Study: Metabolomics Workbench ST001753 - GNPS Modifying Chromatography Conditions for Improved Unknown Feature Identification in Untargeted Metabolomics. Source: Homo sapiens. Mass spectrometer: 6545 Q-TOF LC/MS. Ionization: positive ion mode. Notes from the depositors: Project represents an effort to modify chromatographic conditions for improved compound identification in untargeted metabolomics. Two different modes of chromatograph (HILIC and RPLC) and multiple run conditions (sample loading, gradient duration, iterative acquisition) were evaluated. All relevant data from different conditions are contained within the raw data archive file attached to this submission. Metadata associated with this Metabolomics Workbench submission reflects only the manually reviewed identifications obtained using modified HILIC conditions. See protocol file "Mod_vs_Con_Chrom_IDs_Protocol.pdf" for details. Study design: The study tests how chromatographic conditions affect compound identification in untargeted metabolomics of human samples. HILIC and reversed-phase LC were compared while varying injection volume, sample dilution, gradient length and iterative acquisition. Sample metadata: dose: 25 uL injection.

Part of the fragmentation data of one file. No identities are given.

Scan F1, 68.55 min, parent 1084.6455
vs above 60% of base peak: 1084.6414 | m 5-25%: 542.3231 / 543.3259 / 104.1067 | w below 5%: 184.0742 / 105.1105 / 646.4213 / 645.4196 / 556.3361 / 525.3198 / 564.3047 / 86.0964 / 544.3322 / 258.1106

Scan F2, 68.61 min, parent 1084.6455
vs above 60% of base peak: 1084.6398 | m 5-25%: 543.3283 / 542.3228 / 104.1068 | w below 5%: 184.0738 / 1050.7946 / 1082.7072 / 564.3070 / 1035.9713 / 292.1013 / 565.3161 / 540.2966 / 557.3345 / 627.8619 / 1004.2502 / 622.1895 / 1066.6187 / 632.4446

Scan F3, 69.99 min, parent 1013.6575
vs above 60% of base peak: 1013.6542 | m 5-25%: 494.3235 / 520.3394 / 184.0733 | w below 5%: 104.1063 / 623.4336 / 521.3386 / 542.3192 / 495.3265 / 476.3033 / 543.3213

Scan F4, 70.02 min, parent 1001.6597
vs above 60% of base peak: 1001.6560 | m 5-25%: 482.3234 / 520.3389 / 184.0732 | w below 5%: 104.1070 / 521.3426 / 623.4386 / 483.3262

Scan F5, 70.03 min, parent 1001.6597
vs above 60% of base peak: 1001.6564 | m 5-25%: 520.3391 / 482.3236 / 184.0730 | w below 5%: 104.1070 / 521.3424 / 623.4379 / 483.3268 / 464.3132 / 86.0963

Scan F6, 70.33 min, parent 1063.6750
vs above 60% of base peak: 1063.6700 | m 5-25%: 184.0730 / 544.3381 / 520.3401 | w below 5%: 566.3189 / 545.3392 / 104.1057

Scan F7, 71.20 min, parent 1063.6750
vs above 60% of base peak: 1063.6742 | m 5-25%: 520.3407 / 544.3402 / 104.1069 | w below 5%: 184.0734 / 623.4395 / 647.4385 / 521.3423 / 526.3297 / 545.3447 / 502.3297

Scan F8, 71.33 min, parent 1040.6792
vs above 60% of base peak: 1040.6725 | m 5-25%: 521.3420 / 520.3411 / 104.1073 / 184.0722 | w below 5%: 105.1104 / 624.4460 / 98.9835 / 1025.3248 / 502.3289 / 522.3478 / 545.3378 / 623.4331

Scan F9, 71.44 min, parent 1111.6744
vs above 60% of base peak: 1111.6718 | m 5-25%: 568.3394 / 544.3393 / 104.1069 | w below 5%: 184.0731 / 671.4348 / 647.4362 / 545.3421 / 569.3422

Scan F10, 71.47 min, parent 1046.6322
vs above 60% of base peak: 545.3427 / 544.3386 | m 5-25%: 521.3404 / 520.3392 / 569.3408 / 568.3395 / 104.1069 / 184.0729 | w below 5%: 105.1094 / 546.3444

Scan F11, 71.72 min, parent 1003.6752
vs above 60% of base peak: 1003.6723 | m 5-25%: 508.3399 / 184.0727 / 496.3402 / 104.1067 | w below 5%: 497.3417 / 599.4368 / 509.3433

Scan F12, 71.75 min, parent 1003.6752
vs above 60% of base peak: 1003.6710 | m 5-25%: 496.3387 / 508.3398 / 184.0726 / 104.1068 | w below 5%: 497.3408 / 509.3449 / 599.4385 / 518.3181 / 198.0893 / 519.3256 / 522.3574

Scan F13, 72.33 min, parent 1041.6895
vs above 60% of base peak: 1041.6853 | m 5-25%: 184.0729 / 496.3395 / 546.3545 | w below 5%: 104.1059 / 519.3224 / 518.3168 / 86.0972 / 440.2121 / 1039.5068 / 1005.1680 / 103.0578 / 526.2836 / 185.0742 / 60.0809 / 478.3298 / 547.3466 / 798.9706

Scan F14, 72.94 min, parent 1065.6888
vs above 60% of base peak: 1065.6859 | m 5-25%: 496.3387 / 570.3551 / 104.1065 | w below 5%: 184.0729 / 599.4415 / 571.3569 / 552.3466 / 673.4539 / 478.3340 / 497.3420

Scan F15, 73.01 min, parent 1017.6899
vs above 60% of base peak: 1017.6863 | m 5-25%: 496.3388 / 522.3549 / 184.0727 / 104.1067 | w below 5%: 991.6710 / 625.4567 / 497.3424 / 523.3554 / 478.3299

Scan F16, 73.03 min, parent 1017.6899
vs above 60% of base peak: 1017.6874 | m 5-25%: 496.3382 / 184.0729 / 522.3550 | w below 5%: 104.1067 / 991.6677 / 625.4528 / 497.3455 / 478.3271 / 86.0965 / 523.3549

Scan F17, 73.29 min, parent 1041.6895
vs above 60% of base peak: 1041.6876 | m 5-25%: 546.3546 / 496.3393 / 104.1066 | w below 5%: 184.0729 / 599.4387 / 547.3594 / 497.3410 / 649.4539 / 528.3431 / 478.3282

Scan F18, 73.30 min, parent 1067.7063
vs above 60% of base peak: 1067.7012 | m 5-25%: 546.3549 / 522.3533 / 184.0725 | w below 5%: 104.1064 / 625.4518 / 547.3585 / 528.3436 / 523.3596 / 560.3677 / 568.3356

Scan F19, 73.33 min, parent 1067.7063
vs above 60% of base peak: 1067.7004 | m 5-25%: 546.3540 / 522.3538 / 184.0728 / 104.1069 | w below 5%: 569.3375 / 547.3581 / 568.3400 / 523.3579 / 625.4540 / 1041.6884

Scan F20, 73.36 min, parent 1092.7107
vs above 60% of base peak: 1092.7072 | m 5-25%: 546.3546 / 547.3582 / 104.1068 | w below 5%: 184.0728 / 650.4572 / 649.4515 / 529.3469 / 548.3607 / 528.3439

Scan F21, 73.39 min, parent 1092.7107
vs above 60% of base peak: 1092.7076 | m 5-25%: 546.3547 / 547.3579 | w below 5%: 104.1062 / 184.0723 / 650.4575 / 649.4532 / 105.1094 / 529.3492 / 86.0960

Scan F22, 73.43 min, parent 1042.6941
vs above 60% of base peak: 1042.6874 | m 5-25%: 104.1065 / 546.3549 / 547.3575 / 497.3396 / 184.0715 / 496.3380 | w below 5%: 568.3359 / 969.2151 / 976.0589 / 478.3293 / 498.3422 / 529.3535 / 70.0657 / 984.4453 / 1037.4058 / 986.4559 / 523.3572

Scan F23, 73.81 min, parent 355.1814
vs above 60% of base peak: 170.0023 / 155.9862 / 141.9705 | s 25-60%: 184.0173 / 198.0344 / 127.9901 / 113.9745 | m 5-25%: 253.0890 / 212.0491 / 142.0073 / 226.0648 / 109.9806 / 154.0429 / 240.0803 / 123.9957 / 111.9956 / 210.0327 / 283.1351

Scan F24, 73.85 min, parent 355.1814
vs above 60% of base peak: 170.0025 / 155.9857 | s 25-60%: 184.0180 / 141.9715 / 212.0492 | m 5-25%: 198.0334 / 142.0074 / 240.0816 / 109.9809 / 253.0879 / 226.0639 / 113.9753 / 154.0453 / 123.9965 / 254.0944 / 239.0717 / 225.0536 / 199.0341

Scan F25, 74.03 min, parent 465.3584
vs above 60% of base peak: 465.3537 / 139.1119 / 69.0698 | s 25-60%: 291.2321 / 429.3368 / 121.1013 / 447.3441 / 411.3275 / 81.0696 | m 5-25%: 405.3361 / 95.0850 / 279.2329 / 111.1172 / 133.1014 / 151.1109 / 67.0539 / 109.1012 / 135.1176

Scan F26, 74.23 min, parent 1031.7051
vs above 60% of base peak: 1031.7013 | m 5-25%: 510.3542 / 522.3556 / 184.0731 | w below 5%: 104.1062 / 613.4502 / 511.3603 / 524.3678 / 86.0950 / 523.3604 / 504.3394

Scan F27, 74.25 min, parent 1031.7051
vs above 60% of base peak: 1031.7019 | m 5-25%: 184.0730 / 510.3567 / 522.3555 / 104.1076 | w below 5%: 613.4537 / 523.3573 / 504.3396 / 492.3405 / 536.3726 / 511.3641

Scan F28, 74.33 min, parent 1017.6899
vs above 60% of base peak: 1017.6855 | m 5-25%: 496.3381 / 522.3555 / 104.1067 / 184.0731 | w below 5%: 625.4569 / 523.3602 / 599.4362 / 963.6036 / 510.3517 / 478.3248 / 497.3438 / 504.3405 / 60.0796

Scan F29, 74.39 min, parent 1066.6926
vs above 60% of base peak: 1066.6863 | s 25-60%: 544.3378 | m 5-25%: 104.1071 / 545.3401 | w below 5%: 522.3540 / 485.2639 / 625.4540 / 105.1088 / 486.2671

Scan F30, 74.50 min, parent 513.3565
vs above 60% of base peak: 513.3549 | m 5-25%: 104.1061 / 495.3599 | w below 5%: 290.1835 / 186.0753 / 105.1103 / 185.0765 / 184.0716 / 259.1163 / 445.2054 / 371.2264 / 81.0667 / 481.3466 / 189.1234 / 123.0810 / 175.1123 / 219.2077 / 492.3439

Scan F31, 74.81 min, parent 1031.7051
vs above 60% of base peak: 1031.7026 | m 5-25%: 510.3545 / 522.3547 / 104.1068 | w below 5%: 184.0730 / 523.3584 / 625.4554 / 613.4557 / 504.3453 / 511.3568 / 492.3423 / 86.0963

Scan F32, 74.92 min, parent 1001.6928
vs above 60% of base peak: 1001.6928 | s 25-60%: 522.3547 | m 5-25%: 480.3446 / 104.1069 | w below 5%: 184.0736 / 523.3575 / 583.4460 / 481.3472

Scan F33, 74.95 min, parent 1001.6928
vs above 60% of base peak: 1001.6925 | s 25-60%: 522.3550 | m 5-25%: 480.3445 / 104.1069 | w below 5%: 184.0732 / 523.3600 / 625.4523 / 583.4422 / 481.3473 / 504.3439

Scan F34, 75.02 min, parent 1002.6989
vs above 60% of base peak: 1002.6945 | m 5-25%: 481.3470 / 480.3448 / 523.3578 / 522.3539 / 104.1069 | w below 5%: 184.0729 / 544.3333 / 584.4458 / 626.4581 / 524.3613 / 105.1108 / 505.3479 / 545.3340 / 625.4492 / 482.3531

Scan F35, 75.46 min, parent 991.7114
vs above 60% of base peak: 991.7065 | s 25-60%: 482.3593 | m 5-25%: 510.3551 / 104.1067 | w below 5%: 483.3625 / 184.0733 / 585.4630 / 86.0964 / 613.4554

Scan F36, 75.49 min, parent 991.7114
vs above 60% of base peak: 991.7061 | s 25-60%: 482.3592 | m 5-25%: 104.1067 / 510.3541 | w below 5%: 504.3397 / 483.3650 / 505.3476 / 184.0719 / 585.4645 / 86.0969 / 105.1091

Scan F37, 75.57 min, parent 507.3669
vs above 60% of base peak: 339.2505 / 507.3637 | m 5-25%: 319.2251 | w below 5%: 340.2540

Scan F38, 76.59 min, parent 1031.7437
vs above 60% of base peak: 1031.7401 | m 5-25%: 508.3760 / 524.3702 / 104.1067 / 184.0731 | w below 5%: 509.3772 / 547.3553 / 546.3518 / 627.4697

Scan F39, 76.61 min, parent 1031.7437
vs above 60% of base peak: 1031.7401 | m 5-25%: 508.3755 / 524.3706 / 104.1068 / 184.0731 | w below 5%: 546.3522 / 547.3553 / 509.3789 / 627.4678

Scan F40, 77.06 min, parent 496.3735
vs above 60% of base peak: 104.1069 | s 25-60%: 496.3721 / 184.0731

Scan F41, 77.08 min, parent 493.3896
vs above 60% of base peak: 457.3665 / 475.3768 / 439.3568 / 493.3826 | s 25-60%: 343.2611 / 81.0697 | m 5-25%: 123.1153 / 95.0857 / 359.2939 / 121.1005 / 141.1254 / 429.3735 / 99.0799 / 415.3552 / 421.3414 / 147.1165 / 83.0852 / 163.1466

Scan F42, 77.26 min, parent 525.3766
vs above 60% of base peak: 184.0730 | s 25-60%: 525.3715 / 104.1066 / 185.0760 | m 5-25%: 507.3622 / 105.1103 / 258.1095 / 363.2509 / 355.2148 | w below 5%: 86.0960 / 244.1530

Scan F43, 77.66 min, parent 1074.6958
vs above 60% of base peak: 1074.6945 | s 25-60%: 104.1068 / 1047.7333 / 524.3704 | m 5-25%: 1048.7355 / 184.0722 / 525.3705 | w below 5%: 1049.7405 / 506.3605 / 105.1099 / 681.3887 / 538.3880

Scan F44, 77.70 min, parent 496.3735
vs above 60% of base peak: 104.1070 | s 25-60%: 496.3754 | m 5-25%: 184.0735 | w below 5%: 86.0960

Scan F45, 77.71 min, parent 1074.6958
vs above 60% of base peak: 1074.6949 | s 25-60%: 104.1068 / 1047.7305 / 524.3702 / 1048.7325 | m 5-25%: 525.3751 / 184.0753 / 546.3495 / 1049.7455 | w below 5%: 1056.7211 / 506.3603 / 547.3615 / 105.1094 / 526.3754

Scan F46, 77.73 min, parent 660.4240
vs above 60% of base peak: 184.0733 / 660.4202 | m 5-25%: 601.3086 / 477.3173 / 185.0755 | w below 5%: 123.0796 / 181.1237

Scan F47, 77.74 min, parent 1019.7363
vs above 60% of base peak: 1019.7264 | m 5-25%: 496.3736 / 524.3704 / 104.1062 / 184.0737 / 546.3472 / 497.3681 / 496.3345 / 552.2881 / 1003.8309 | w below 5%: 548.3545 / 100.1126 / 538.3875 / 205.0892 / 859.5015 / 525.3709 / 120.0805 / 599.4763

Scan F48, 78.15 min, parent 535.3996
vs above 60% of base peak: 535.3959 / 104.1067 | s 25-60%: 339.2499 | m 5-25%: 105.1103 / 255.1565 / 184.0738 | w below 5%: 517.3871

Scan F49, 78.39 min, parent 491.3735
vs above 60% of base peak: 491.3689 | s 25-60%: 473.3609 / 95.0850 | m 5-25%: 69.0700 / 109.1007 / 437.3412 / 189.1623 / 81.0696 / 235.1691 / 123.1160 / 133.0998 / 83.0851 / 67.0541 / 211.0941 / 163.1475 / 223.1683 / 455.3524 / 175.1472

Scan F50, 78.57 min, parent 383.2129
vs above 60% of base peak: 155.9859 / 170.0017 / 141.9705 / 198.0330 / 184.0180 | s 25-60%: 212.0485 / 226.0642 / 240.0790 / 254.0957 / 281.1186 | m 5-25%: 142.0063 / 113.9749 / 253.0865 / 267.1035 / 296.1969 / 311.1664 / 268.1107 / 127.9920

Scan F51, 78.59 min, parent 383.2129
vs above 60% of base peak: 170.0022 / 155.9864 / 141.9711 | s 25-60%: 212.0492 / 226.0646 / 184.0182 / 198.0328 / 240.0805 | m 5-25%: 253.0872 / 254.0951 / 267.1033 / 281.1203 / 268.1122 / 113.9755 / 127.9883 / 142.0064 / 182.0746 / 109.9809

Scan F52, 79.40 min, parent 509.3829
vs above 60% of base peak: 509.3806 | m 5-25%: 339.2499 / 104.1069 | w below 5%: 105.1099 / 184.0745 / 340.2520 / 181.0257 / 321.2372 / 86.0962 / 491.3725

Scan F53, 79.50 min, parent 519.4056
vs above 60% of base peak: 501.3923 / 519.4002 | s 25-60%: 405.2983 / 95.0850 / 483.3819 / 111.0437 / 184.0735 / 465.3712 / 81.0696 | m 5-25%: 279.2324 / 109.1014 / 129.0550 / 67.0545 / 371.2932 / 369.2775 / 123.1169 / 121.1005 / 97.1006

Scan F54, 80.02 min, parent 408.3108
vs above 60% of base peak: 81.0185 / 250.1773 | s 25-60%: 94.0264 | m 5-25%: 164.1047 / 178.1199 / 192.1354 / 206.1513 / 108.0420 / 221.1755 / 150.0895 | w below 5%: 137.0807 / 109.0492

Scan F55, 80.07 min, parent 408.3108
vs above 60% of base peak: 81.0184 | s 25-60%: 250.1772 / 94.0265 | m 5-25%: 192.1345 / 206.1500 / 164.1041 / 150.0888 / 221.1740 / 108.0412 / 178.1197 / 136.0744 / 327.1838 / 95.0354 / 326.1848 / 122.0574 / 220.1665 | w below 5%: 251.1817 / 123.0640

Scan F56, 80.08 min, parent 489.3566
vs above 60% of base peak: 489.3548 / 239.1614 | s 25-60%: 209.1139 | m 5-25%: 273.1831 / 265.1772 / 321.2398 / 247.1658 / 211.1295 / 245.1508 / 303.2281 | w below 5%: 237.1465 / 301.2143 / 184.0738 / 293.2090 / 445.3595 / 191.1038 / 240.1626 / 95.0863

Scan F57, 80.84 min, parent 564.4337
vs above 60% of base peak: 564.4313 / 340.2540 | s 25-60%: 339.2503 | m 5-25%: 247.1671 | w below 5%: 248.1692 / 341.2565

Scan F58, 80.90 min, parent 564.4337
vs above 60% of base peak: 564.4299 / 340.2541 | s 25-60%: 339.2491 | m 5-25%: 247.1667 / 518.3051 | w below 5%: 46.0656 / 248.1693 / 104.1057 / 184.0730 / 341.2549

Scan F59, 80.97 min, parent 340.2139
vs above 60% of base peak: 340.2127 / 128.0527 | m 5-25%: 162.0403 / 160.0244 / 69.0699 | w below 5%: 123.1163

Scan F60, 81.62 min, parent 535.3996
vs above 60% of base peak: 255.1562 | s 25-60%: 535.3964 | m 5-25%: 279.2325 / 256.1599 / 517.3864 | w below 5%: 95.0854

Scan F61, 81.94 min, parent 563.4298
vs above 60% of base peak: 339.2723 | m 5-25%: 283.2104 / 340.2748

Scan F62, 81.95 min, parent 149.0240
vs above 60% of base peak: 65.0566 | s 25-60%: 93.0532 / 121.0492

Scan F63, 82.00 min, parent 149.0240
vs above 60% of base peak: 65.0565 | s 25-60%: 93.0531 / 121.0492

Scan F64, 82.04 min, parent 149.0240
vs above 60% of base peak: 65.0564 | s 25-60%: 93.0530 / 121.0491

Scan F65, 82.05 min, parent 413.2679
vs above 60% of base peak: 301.1629 | s 25-60%: 189.0374 | m 5-25%: 171.0267 / 302.1663

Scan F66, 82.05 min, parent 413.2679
vs above 60% of base peak: 301.1628 | s 25-60%: 189.0374 | m 5-25%: 171.0271 / 302.1667

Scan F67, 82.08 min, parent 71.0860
vs above 60% of base peak: 41.0545 | m 5-25%: 43.0692 / 45.0324 | w below 5%: 51.0406

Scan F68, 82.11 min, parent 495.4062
vs above 60% of base peak: 441.3808 | s 25-60%: 97.1094 / 459.3895 / 477.4013 / 317.2570 / 85.0366 / 83.0937 / 111.1255 / 69.0779 / 57.0776 / 71.0935 / 431.3984 / 81.0781 | m 5-25%: 417.3800 / 95.0941 / 184.0829 / 123.1254 / 147.1262

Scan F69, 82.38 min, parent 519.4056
vs above 60% of base peak: 519.4001 / 501.3929 | s 25-60%: 465.3708 | m 5-25%: 171.1016 / 483.3829 / 97.1007 / 313.2882 / 83.0855 / 81.0701 / 87.0433 / 125.0959 / 184.0733 / 109.1007 / 69.0698 / 369.2774 / 107.0851 / 121.1003 / 502.3983

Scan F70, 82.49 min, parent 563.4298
vs above 60% of base peak: 563.4283 | m 5-25%: 283.1884 | w below 5%: 545.4186 / 284.1930 / 104.1066 / 303.2279 / 105.1096

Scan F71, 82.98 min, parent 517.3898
vs above 60% of base peak: 237.1463 / 517.3856 / 321.2392 | s 25-60%: 219.1364 / 303.2279 / 367.2627 / 239.1616 | m 5-25%: 403.2826 / 499.3748 / 301.2160 / 109.0996 / 385.2687 / 184.0736 / 238.1474 / 235.1291 | w below 5%: 135.0811 / 383.2874 / 67.0541

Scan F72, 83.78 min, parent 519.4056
vs above 60% of base peak: 239.1616 | m 5-25%: 519.4008 / 303.2284 | w below 5%: 240.1652

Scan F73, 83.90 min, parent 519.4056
vs above 60% of base peak: 239.1615 | m 5-25%: 519.4015 / 303.2289

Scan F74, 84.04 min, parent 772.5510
vs above 60% of base peak: 184.0732 / 754.5371 | m 5-25%: 755.5400
